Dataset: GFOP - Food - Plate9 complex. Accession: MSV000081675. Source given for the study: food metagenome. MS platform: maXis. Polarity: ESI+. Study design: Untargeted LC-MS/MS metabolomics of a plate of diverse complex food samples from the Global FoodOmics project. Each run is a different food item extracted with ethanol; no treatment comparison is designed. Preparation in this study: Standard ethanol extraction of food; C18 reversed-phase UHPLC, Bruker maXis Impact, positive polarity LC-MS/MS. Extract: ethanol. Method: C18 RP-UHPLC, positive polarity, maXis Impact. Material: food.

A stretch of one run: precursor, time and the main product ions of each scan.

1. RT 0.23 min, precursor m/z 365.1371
- mz[90.9776]=999
- mz[158.9650]=564
- mz[203.0595]=47
- mz[226.9515]=250
- mz[300.8825]=60
- mz[365.1370]=412

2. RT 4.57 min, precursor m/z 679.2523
- mz[337.1040]=591
- mz[338.1083]=123
- mz[365.1363]=999
- mz[366.1376]=187
- mz[622.0240]=54

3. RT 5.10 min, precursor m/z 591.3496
- mz[105.0713]=11
- mz[117.0717]=14
- mz[191.0826]=17
- mz[233.1316]=130
- mz[234.1342]=19
- mz[278.1906]=999
- mz[279.1941]=207
- mz[280.1938]=17

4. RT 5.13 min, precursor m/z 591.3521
- mz[191.0838]=34
- mz[233.1335]=127
- mz[234.1319]=28
- mz[278.1912]=999
- mz[279.1965]=164
- mz[280.2042]=44
- mz[337.1069]=32

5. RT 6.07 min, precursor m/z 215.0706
- mz[56.9688]=52
- mz[103.0070]=82
- mz[121.0174]=72
- mz[156.0813]=92
- mz[184.1129]=999
- mz[185.1171]=136
- mz[190.0490]=59
- mz[196.1129]=84
- mz[212.1077]=907
- mz[213.1077]=160

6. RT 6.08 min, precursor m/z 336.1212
- mz[184.1125]=13
- mz[212.1077]=20
- mz[213.1094]=10
- mz[268.0969]=129
- mz[269.1006]=81
- mz[270.1024]=10
- mz[280.0649]=7
- mz[286.1083]=8
- mz[298.0757]=16
- mz[299.0777]=8
- mz[308.0890]=63
- mz[309.0933]=11
- mz[314.0868]=6
- mz[316.0869]=43
- mz[317.0890]=25
- mz[329.1040]=6
- mz[334.0965]=61
- mz[336.1211]=999

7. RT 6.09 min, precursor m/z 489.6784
- mz[268.0972]=276
- mz[269.1010]=49
- mz[305.0824]=45
- mz[314.0867]=238
- mz[315.0901]=22
- mz[316.0862]=46
- mz[319.0977]=122
- mz[328.1019]=483
- mz[329.1042]=50
- mz[333.1135]=358
- mz[334.1024]=76
- mz[342.1178]=999
- mz[343.1206]=114
- mz[344.1147]=22
- mz[360.0757]=18
- mz[378.0857]=19
- mz[388.1074]=74
- mz[489.6784]=82

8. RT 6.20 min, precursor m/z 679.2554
- mz[336.1237]=173
- mz[337.1055]=567
- mz[338.1068]=105
- mz[365.1363]=999
- mz[366.1387]=211
- mz[622.0275]=50

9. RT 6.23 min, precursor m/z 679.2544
- mz[336.1217]=74
- mz[337.1056]=655
- mz[338.1067]=100
- mz[365.1378]=999
- mz[366.1401]=190
- mz[622.0287]=54

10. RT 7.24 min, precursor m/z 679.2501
- mz[337.1050]=589
- mz[338.1083]=87
- mz[339.1084]=39
- mz[365.1366]=999
- mz[366.1380]=187

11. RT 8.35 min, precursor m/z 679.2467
- mz[184.0709]=43
- mz[337.1070]=614
- mz[338.1070]=116
- mz[365.1371]=999
- mz[366.1382]=222

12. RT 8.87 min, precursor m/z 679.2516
- mz[337.1065]=601
- mz[338.1044]=129
- mz[365.1368]=999
- mz[366.1389]=225
- mz[367.1422]=43

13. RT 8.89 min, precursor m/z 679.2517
- mz[337.1045]=561
- mz[338.1087]=97
- mz[365.0746]=45
- mz[365.1369]=999
- mz[366.1423]=307
- mz[367.1411]=31

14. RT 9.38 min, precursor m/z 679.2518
- mz[337.1041]=681
- mz[338.1057]=136
- mz[365.1365]=999
- mz[366.1406]=208
- mz[367.1417]=49

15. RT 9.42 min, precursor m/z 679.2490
- mz[337.1045]=513
- mz[338.1093]=128
- mz[365.1362]=999
- mz[366.1392]=268
- mz[367.1446]=41

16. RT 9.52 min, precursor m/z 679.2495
- mz[117.0904]=26
- mz[337.1046]=511
- mz[338.1079]=169
- mz[365.1357]=999
- mz[366.1403]=250
- mz[367.1469]=41

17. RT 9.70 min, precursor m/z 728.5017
- mz[148.9998]=41
- mz[184.0719]=59
- mz[337.1066]=45
- mz[339.2894]=87
- mz[599.5009]=36
- mz[601.5149]=41
- mz[603.5225]=74
- mz[725.5014]=66
- mz[728.4973]=999

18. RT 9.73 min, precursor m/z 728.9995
- mz[117.0935]=42
- mz[184.0768]=143
- mz[337.1027]=198
- mz[339.2893]=85
- mz[340.2986]=47
- mz[601.5218]=62
- mz[603.5418]=119
- mz[621.4189]=44
- mz[679.4585]=65
- mz[727.4805]=93
- mz[728.9999]=999

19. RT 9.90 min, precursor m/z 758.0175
- mz[157.1234]=42
- mz[184.0741]=668
- mz[185.0786]=60
- mz[195.0038]=58
- mz[215.1423]=37
- mz[233.1830]=37
- mz[284.8156]=43
- mz[365.1380]=43
- mz[389.2512]=49
- mz[447.2814]=42
- mz[565.5126]=51
- mz[755.4466]=40
- mz[756.5057]=89
- mz[758.0187]=999

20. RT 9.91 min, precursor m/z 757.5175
- mz[117.0906]=46
- mz[125.0004]=20
- mz[157.1046]=26
- mz[184.0742]=455
- mz[185.0766]=32
- mz[186.1241]=23
- mz[195.0022]=64
- mz[331.2085]=22
- mz[337.1080]=27
- mz[389.2545]=26
- mz[447.2927]=32
- mz[505.3322]=23
- mz[621.4277]=31
- mz[755.4671]=40
- mz[757.5187]=999

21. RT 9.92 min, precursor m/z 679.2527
- mz[337.1038]=511
- mz[338.1061]=100
- mz[339.1103]=37
- mz[365.1378]=999
- mz[366.1424]=260
- mz[662.6789]=31

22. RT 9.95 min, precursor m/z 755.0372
- mz[149.0008]=224
- mz[175.1346]=244
- mz[184.0741]=999
- mz[195.0030]=218
- mz[233.1712]=175
- mz[337.1053]=326
- mz[389.2542]=177
- mz[447.2974]=244
- mz[621.4169]=171
- mz[679.4563]=191
- mz[752.5345]=157

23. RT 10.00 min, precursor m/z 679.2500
- mz[337.1043]=458
- mz[338.1089]=147
- mz[365.1365]=999
- mz[366.1407]=235
- mz[662.6802]=47
- mz[663.6988]=37

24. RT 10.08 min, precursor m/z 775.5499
- mz[117.0919]=102
- mz[157.1264]=43
- mz[175.1315]=51
- mz[184.0731]=999
- mz[185.0757]=84
- mz[313.1966]=43
- mz[337.1094]=109
- mz[387.2386]=57
- mz[389.2553]=62
- mz[447.2927]=44
- mz[505.3380]=71
- mz[563.3754]=77
- mz[621.4169]=58
- mz[677.4443]=45
- mz[679.4551]=61
- mz[738.5112]=52

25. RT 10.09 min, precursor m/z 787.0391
- mz[117.0916]=35
- mz[175.1320]=44
- mz[184.0732]=764
- mz[185.0736]=31
- mz[195.0047]=32
- mz[283.0964]=30
- mz[337.1061]=56
- mz[365.1332]=59
- mz[389.2501]=29
- mz[505.3322]=44
- mz[563.3689]=52
- mz[603.5206]=29
- mz[605.5510]=202
- mz[606.5567]=55
- mz[785.5232]=30
- mz[787.0394]=999

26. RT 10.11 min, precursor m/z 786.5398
- mz[117.0941]=24
- mz[175.1325]=26
- mz[184.0732]=480
- mz[195.0030]=19
- mz[331.1992]=24
- mz[337.1074]=29
- mz[365.1326]=40
- mz[389.2508]=17
- mz[447.2935]=41
- mz[505.3396]=41
- mz[563.3698]=25
- mz[564.3889]=18
- mz[603.5424]=21
- mz[605.5482]=91
- mz[606.5607]=27
- mz[679.4578]=31
- mz[737.4950]=20
- mz[786.5385]=999

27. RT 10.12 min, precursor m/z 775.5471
- mz[108.0881]=42
- mz[115.0736]=51
- mz[117.0901]=179
- mz[157.1047]=54
- mz[157.1250]=43
- mz[175.1347]=125
- mz[184.0744]=999
- mz[185.0794]=68
- mz[233.1733]=67
- mz[331.2103]=55
- mz[337.1054]=75
- mz[389.2498]=86
- mz[447.2913]=134
- mz[505.3372]=86
- mz[563.3757]=96
- mz[621.4163]=57
- mz[679.4559]=65
- mz[737.5044]=67

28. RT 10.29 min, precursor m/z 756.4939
- mz[87.0470]=43
- mz[184.0718]=296
- mz[195.0005]=66
- mz[337.1020]=83
- mz[365.1410]=48
- mz[417.2380]=48
- mz[756.4910]=999

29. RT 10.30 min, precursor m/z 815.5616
- mz[117.0913]=27
- mz[157.1048]=21
- mz[184.0740]=72
- mz[186.1237]=28
- mz[215.1438]=21
- mz[313.1989]=20
- mz[337.1053]=407
- mz[338.1083]=99
- mz[365.1390]=27
- mz[447.2893]=33
- mz[505.3301]=25
- mz[563.3742]=42
- mz[621.4264]=27
- mz[679.4560]=24
- mz[815.5594]=999

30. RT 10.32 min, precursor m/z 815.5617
- mz[117.0885]=20
- mz[175.1313]=18
- mz[184.0738]=45
- mz[186.1233]=29
- mz[337.1071]=177
- mz[338.1123]=42
- mz[365.1406]=15
- mz[389.2565]=40
- mz[447.2947]=45
- mz[505.3390]=32
- mz[563.3787]=46
- mz[564.3845]=20
- mz[621.4181]=21
- mz[622.4264]=16
- mz[679.4630]=32
- mz[680.4623]=20
- mz[795.5534]=18
- mz[815.5594]=999

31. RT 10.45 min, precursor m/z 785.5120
- mz[87.0457]=48
- mz[184.0749]=475
- mz[229.1402]=44
- mz[284.8129]=40
- mz[337.1052]=76
- mz[475.2935]=46
- mz[533.3304]=37
- mz[603.5501]=51
- mz[649.4279]=44
- mz[763.0219]=43
- mz[765.4771]=42
- mz[785.5145]=999

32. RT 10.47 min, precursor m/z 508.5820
- mz[203.0558]=74
- mz[508.5814]=999

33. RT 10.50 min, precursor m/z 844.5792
- mz[108.0867]=20
- mz[115.0772]=22
- mz[117.0906]=28
- mz[186.1223]=21
- mz[190.9031]=20
- mz[337.1064]=59
- mz[338.1064]=29
- mz[447.2906]=22
- mz[505.3355]=46
- mz[563.3770]=26
- mz[621.4153]=36
- mz[679.4546]=51
- mz[680.4707]=33
- mz[737.5007]=37
- mz[795.5443]=32
- mz[844.5807]=999

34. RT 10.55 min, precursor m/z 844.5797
- mz[157.1006]=22
- mz[157.1230]=21
- mz[175.1341]=32
- mz[184.0717]=18
- mz[186.1266]=32
- mz[313.2028]=19
- mz[337.1033]=53
- mz[365.1349]=26
- mz[389.2570]=32
- mz[447.2943]=31
- mz[505.3438]=31
- mz[506.3402]=20
- mz[563.3738]=25
- mz[621.4157]=46
- mz[679.4625]=35
- mz[680.4640]=20
- mz[737.5018]=18
- mz[844.5806]=999

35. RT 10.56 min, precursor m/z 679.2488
- mz[284.8162]=27
- mz[337.1054]=460
- mz[338.1086]=102
- mz[339.1153]=23
- mz[365.1362]=999
- mz[366.1394]=298
- mz[677.4146]=53

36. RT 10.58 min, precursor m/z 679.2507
- mz[337.1062]=524
- mz[338.1124]=99
- mz[365.1358]=999
- mz[366.1403]=199
- mz[367.1447]=57
- mz[578.5172]=23
- mz[677.4522]=22

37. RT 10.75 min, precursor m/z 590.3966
- mz[447.2928]=56
- mz[467.3170]=55
- mz[587.5434]=71
- mz[590.3990]=999

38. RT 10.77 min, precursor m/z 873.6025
- mz[117.0910]=69
- mz[157.1237]=31
- mz[175.1321]=34
- mz[186.1281]=31
- mz[190.9018]=28
- mz[233.1767]=27
- mz[273.1896]=29
- mz[337.1031]=47
- mz[371.2424]=28
- mz[389.2571]=41
- mz[447.2953]=38
- mz[496.3287]=24
- mz[563.3795]=45
- mz[621.4196]=58
- mz[679.4571]=30
- mz[737.4995]=56
- mz[795.5456]=49
- mz[873.6041]=999

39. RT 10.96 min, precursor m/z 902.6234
- mz[117.0926]=46
- mz[186.1226]=23
- mz[215.1448]=35
- mz[337.1047]=50
- mz[365.1408]=22
- mz[389.2512]=30
- mz[447.2916]=20
- mz[505.3391]=34
- mz[563.3807]=42
- mz[621.4290]=34
- mz[679.4539]=23
- mz[737.5032]=39
- mz[795.5431]=40
- mz[854.5992]=27
- mz[899.6193]=24
- mz[900.2895]=45
- mz[900.6294]=31
- mz[902.6231]=999

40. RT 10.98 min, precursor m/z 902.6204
- mz[175.1337]=33
- mz[197.1141]=20
- mz[337.1069]=39
- mz[389.2566]=27
- mz[447.2914]=41
- mz[505.3316]=46
- mz[563.3751]=40
- mz[621.4181]=40
- mz[622.4154]=19
- mz[679.4592]=35
- mz[737.5018]=35
- mz[738.5099]=23
- mz[795.5504]=43
- mz[854.5845]=33
- mz[899.9650]=42
- mz[900.2889]=41
- mz[902.6216]=999

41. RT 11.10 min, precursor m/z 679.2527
- mz[243.0987]=22
- mz[337.1056]=555
- mz[338.1086]=145
- mz[339.1131]=19
- mz[365.1366]=999
- mz[366.1403]=240
- mz[367.1435]=26
- mz[677.4092]=48

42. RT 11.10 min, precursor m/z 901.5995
- mz[200.1237]=35
- mz[337.1030]=52
- mz[338.0980]=22
- mz[365.1369]=21
- mz[417.2543]=28
- mz[475.2979]=33
- mz[533.3326]=30
- mz[591.3729]=34
- mz[649.4172]=34
- mz[707.4583]=56
- mz[708.4496]=29
- mz[765.4932]=33
- mz[823.5597]=23
- mz[880.2751]=29
- mz[881.5809]=24
- mz[899.6192]=60
- mz[899.9244]=31
- mz[901.5975]=999

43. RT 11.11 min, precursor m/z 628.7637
- mz[283.0934]=81
- mz[315.1192]=137
- mz[365.1447]=65
- mz[389.2535]=57
- mz[409.7750]=58
- mz[513.2633]=56
- mz[626.0470]=60
- mz[628.7573]=999

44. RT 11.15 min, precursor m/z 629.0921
- mz[283.0862]=25
- mz[315.1188]=64
- mz[337.1005]=58
- mz[366.1336]=52
- mz[409.2739]=30
- mz[438.7849]=41
- mz[447.2945]=51
- mz[467.3141]=30
- mz[496.3361]=29
- mz[505.3403]=33
- mz[621.4299]=26
- mz[622.4250]=39
- mz[629.0928]=999

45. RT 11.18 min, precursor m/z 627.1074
- mz[283.0966]=210
- mz[284.0962]=64
- mz[313.1975]=65
- mz[315.1213]=117
- mz[365.1362]=389
- mz[366.1408]=88
- mz[389.2558]=98
- mz[409.2662]=132
- mz[447.2958]=140
- mz[467.8083]=63
- mz[505.3341]=62
- mz[563.3810]=65
- mz[603.4117]=86
- mz[623.0448]=75
- mz[623.3920]=62
- mz[624.0346]=999
- mz[624.3774]=69
- mz[625.0303]=133

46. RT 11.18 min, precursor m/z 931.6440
- mz[87.0461]=29
- mz[117.0928]=52
- mz[175.1326]=44
- mz[186.1257]=54
- mz[337.1037]=35
- mz[447.2972]=49
- mz[505.3304]=34
- mz[563.3836]=29
- mz[621.4202]=49
- mz[679.4768]=31
- mz[680.4672]=25
- mz[737.5065]=49
- mz[795.5513]=29
- mz[853.5836]=51
- mz[880.2780]=26
- mz[880.6232]=63
- mz[929.6642]=26
- mz[931.6412]=999

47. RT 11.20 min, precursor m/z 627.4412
- mz[190.9063]=119
- mz[283.0919]=356
- mz[315.1240]=212
- mz[331.2080]=142
- mz[337.1081]=191
- mz[365.1340]=298
- mz[366.1382]=253
- mz[371.2401]=116
- mz[380.2472]=123
- mz[389.2546]=141
- mz[438.2860]=207
- mz[447.2959]=203
- mz[496.3294]=137
- mz[525.3560]=138
- mz[542.0081]=129
- mz[563.3744]=226
- mz[624.0331]=999
- mz[625.0305]=159

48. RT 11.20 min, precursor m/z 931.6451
- mz[117.0898]=45
- mz[186.1253]=38
- mz[215.1411]=30
- mz[337.1043]=26
- mz[389.2517]=30
- mz[447.2917]=55
- mz[563.3832]=67
- mz[564.3785]=35
- mz[621.4193]=39
- mz[622.4302]=29
- mz[679.4617]=56
- mz[680.4680]=29
- mz[737.5029]=26
- mz[795.5361]=33
- mz[880.2699]=24
- mz[880.6078]=38
- mz[880.9449]=31
- mz[931.6415]=999

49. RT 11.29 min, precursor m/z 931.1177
- mz[87.0463]=61
- mz[261.1692]=25
- mz[337.1052]=27
- mz[417.2435]=31
- mz[475.2979]=40
- mz[533.3233]=27
- mz[591.3707]=44
- mz[649.4130]=32
- mz[707.4450]=41
- mz[765.5023]=46
- mz[823.5391]=27
- mz[880.2672]=38
- mz[880.5997]=34
- mz[880.9477]=55
- mz[881.5834]=26
- mz[882.6005]=28
- mz[928.1478]=42
- mz[931.1169]=999

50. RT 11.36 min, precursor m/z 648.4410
- mz[117.0897]=19
- mz[337.1054]=999
- mz[338.1084]=131
- mz[339.1108]=12
- mz[365.1376]=18
- mz[380.2474]=12
- mz[409.2691]=14
- mz[621.4225]=20
- mz[648.4402]=240

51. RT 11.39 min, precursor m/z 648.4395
- mz[117.0931]=11
- mz[337.1053]=999
- mz[338.1093]=125
- mz[339.1175]=10
- mz[365.1390]=12
- mz[380.2448]=14
- mz[389.2511]=19
- mz[409.2672]=16
- mz[438.2770]=13
- mz[447.2921]=27
- mz[467.3159]=15
- mz[505.3281]=12
- mz[563.3802]=13
- mz[583.8896]=12
- mz[632.4390]=12
- mz[645.5614]=11
- mz[648.4431]=459

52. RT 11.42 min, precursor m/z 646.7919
- mz[157.0985]=24
- mz[233.1776]=34
- mz[283.0920]=30
- mz[331.2182]=22
- mz[337.1054]=999
- mz[338.1086]=86
- mz[365.1374]=39
- mz[380.2447]=32
- mz[389.2527]=46
- mz[409.2619]=44
- mz[438.2900]=61
- mz[447.2960]=62
- mz[505.3349]=29
- mz[564.3779]=23
- mz[621.4189]=55

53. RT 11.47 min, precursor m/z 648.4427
- mz[117.0927]=12
- mz[313.1942]=12
- mz[337.1049]=999
- mz[338.1078]=127
- mz[365.1377]=18
- mz[380.2502]=15
- mz[389.2517]=15
- mz[409.2715]=17
- mz[438.2884]=28
- mz[438.7875]=15
- mz[447.2891]=20
- mz[467.3123]=17
- mz[496.3323]=24
- mz[505.3365]=23
- mz[563.3735]=10
- mz[621.4208]=12
- mz[632.1036]=13
- mz[648.4407]=602

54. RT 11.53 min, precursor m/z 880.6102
- mz[186.1265]=34
- mz[215.1532]=42
- mz[409.2737]=36
- mz[409.7729]=47
- mz[438.2858]=42
- mz[438.7886]=45
- mz[447.2946]=46
- mz[496.3258]=68
- mz[525.3439]=46
- mz[525.8534]=50
- mz[526.3599]=36
- mz[554.8715]=34
- mz[583.3999]=39
- mz[612.4005]=70
- mz[641.4340]=36
- mz[671.4711]=38
- mz[737.5003]=38
- mz[880.6094]=999

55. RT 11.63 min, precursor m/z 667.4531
- mz[117.0919]=79
- mz[337.1065]=53
- mz[365.1364]=45
- mz[380.2495]=44
- mz[409.2648]=70
- mz[429.2800]=38
- mz[438.2895]=107
- mz[447.2841]=37
- mz[467.3065]=90
- mz[496.3323]=53
- mz[496.8386]=58
- mz[505.3484]=37
- mz[525.3531]=83
- mz[545.3646]=36
- mz[583.9033]=39
- mz[621.4078]=66
- mz[665.9505]=405
- mz[667.4490]=999

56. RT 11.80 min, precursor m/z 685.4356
- mz[609.3983]=6
- mz[685.4359]=999

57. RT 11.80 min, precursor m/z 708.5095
- mz[365.1354]=544
- mz[366.1389]=86
- mz[439.2065]=105
- mz[440.2089]=40
- mz[495.2671]=541
- mz[496.2696]=190
- mz[551.3279]=815
- mz[552.3318]=325
- mz[553.3343]=48
- mz[554.3648]=29
- mz[607.3904]=999
- mz[608.3950]=474
- mz[609.4016]=86
- mz[663.4530]=906
- mz[664.4567]=461
- mz[665.4639]=80
- mz[706.4684]=37
- mz[708.5071]=42

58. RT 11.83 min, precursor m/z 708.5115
- mz[337.1035]=116
- mz[365.1356]=999
- mz[366.1363]=273
- mz[439.2021]=153
- mz[495.2672]=562
- mz[496.2688]=285
- mz[551.3295]=850
- mz[552.3320]=295
- mz[553.3372]=55
- mz[607.3908]=909
- mz[608.3942]=346
- mz[609.4026]=115
- mz[663.4525]=682
- mz[664.4608]=362
- mz[665.4537]=95
- mz[686.1147]=42
- mz[706.1315]=41
- mz[708.5148]=48

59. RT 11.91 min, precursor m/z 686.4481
- mz[337.0884]=35
- mz[380.2428]=37
- mz[417.2487]=33
- mz[423.2635]=48
- mz[447.2888]=33
- mz[452.2827]=40
- mz[467.8123]=27
- mz[475.2908]=36
- mz[481.3064]=54
- mz[481.8136]=32
- mz[510.3292]=33
- mz[525.8598]=27
- mz[591.3769]=53
- mz[671.1218]=85
- mz[671.4410]=27
- mz[683.4392]=41
- mz[684.4417]=27
- mz[686.4474]=999

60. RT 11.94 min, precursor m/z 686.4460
- mz[175.1349]=30
- mz[337.1052]=40
- mz[409.2668]=28
- mz[423.2543]=27
- mz[447.2927]=27
- mz[452.2803]=38
- mz[475.2826]=28
- mz[481.3060]=32
- mz[496.3293]=32
- mz[510.8333]=31
- mz[533.3294]=47
- mz[649.4175]=36
- mz[670.7805]=45
- mz[671.1229]=37
- mz[671.4531]=54
- mz[679.4584]=29
- mz[684.4459]=35
- mz[686.4490]=999

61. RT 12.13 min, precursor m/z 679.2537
- mz[337.1051]=517
- mz[338.1091]=133
- mz[365.1371]=999
- mz[366.1390]=206
- mz[367.1428]=45
- mz[495.2603]=19
- mz[551.3310]=14
- mz[612.4093]=14
- mz[677.4095]=25

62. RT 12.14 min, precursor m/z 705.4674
- mz[87.0436]=51
- mz[337.1044]=70
- mz[365.1363]=999
- mz[366.1359]=178
- mz[417.2489]=43
- mz[423.2628]=66
- mz[475.2909]=62
- mz[551.3305]=39
- mz[591.3802]=43
- mz[649.4213]=38
- mz[690.1294]=60
- mz[705.4666]=675

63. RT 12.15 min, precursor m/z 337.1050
- mz[336.1201]=170
- mz[337.1025]=999
- mz[337.2021]=39

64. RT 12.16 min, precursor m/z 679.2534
- mz[337.1046]=572
- mz[338.1071]=114
- mz[365.1378]=999
- mz[366.1405]=177
- mz[367.1429]=31
- mz[389.2534]=14
- mz[467.3114]=27
- mz[583.3897]=17
- mz[607.3922]=14
- mz[677.4095]=40

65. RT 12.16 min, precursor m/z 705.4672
- mz[337.1037]=69
- mz[365.1369]=999
- mz[366.1385]=167
- mz[452.2820]=61
- mz[475.2885]=41
- mz[481.3026]=34
- mz[481.8069]=57
- mz[690.1251]=107
- mz[690.4599]=44
- mz[705.4641]=717

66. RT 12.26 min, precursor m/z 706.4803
- mz[365.1362]=999
- mz[366.1386]=222
- mz[367.1375]=33
- mz[389.2545]=38
- mz[409.2684]=32
- mz[438.2871]=41
- mz[554.8884]=32
- mz[706.4855]=658

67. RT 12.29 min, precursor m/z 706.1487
- mz[87.0447]=28
- mz[117.0918]=36
- mz[175.1318]=44
- mz[337.1084]=50
- mz[365.1366]=999
- mz[366.1379]=211
- mz[389.2522]=44
- mz[409.2533]=30
- mz[447.2943]=32
- mz[467.3134]=35
- mz[467.8234]=57
- mz[496.3290]=56
- mz[505.3353]=44
- mz[551.3282]=30
- mz[679.4703]=50
- mz[690.1362]=28
- mz[706.1477]=846

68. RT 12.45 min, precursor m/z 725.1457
- mz[148.9979]=71
- mz[157.1093]=58
- mz[200.1213]=56
- mz[481.3055]=70
- mz[495.2531]=56
- mz[533.3290]=60
- mz[597.4747]=54
- mz[685.4357]=263
- mz[686.4310]=94
- mz[706.1577]=100
- mz[709.4757]=90
- mz[709.8046]=66
- mz[710.1521]=56
- mz[721.3383]=56
- mz[723.5034]=76
- mz[725.1495]=999

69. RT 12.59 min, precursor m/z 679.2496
- mz[337.1047]=502
- mz[338.1062]=103
- mz[365.1369]=999
- mz[366.1401]=249
- mz[367.1433]=39
- mz[409.2646]=14
- mz[496.3314]=19
- mz[554.8746]=14
- mz[677.4002]=30
- mz[677.4630]=24

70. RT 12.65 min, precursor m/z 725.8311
- mz[148.9965]=89
- mz[186.1233]=58
- mz[337.1030]=69
- mz[409.2659]=74
- mz[597.4833]=78
- mz[685.4344]=191
- mz[686.4408]=146
- mz[723.4809]=76
- mz[723.9965]=85
- mz[724.2432]=241
- mz[725.8320]=999

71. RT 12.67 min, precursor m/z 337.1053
- mz[189.0568]=52
- mz[337.1050]=999

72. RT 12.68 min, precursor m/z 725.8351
- mz[337.1008]=41
- mz[438.2878]=38
- mz[467.3174]=45
- mz[597.4849]=43
- mz[621.4166]=41
- mz[685.4396]=165
- mz[686.4351]=112
- mz[687.4398]=38
- mz[723.4965]=50
- mz[723.9922]=93
- mz[724.2400]=136
- mz[725.8315]=999
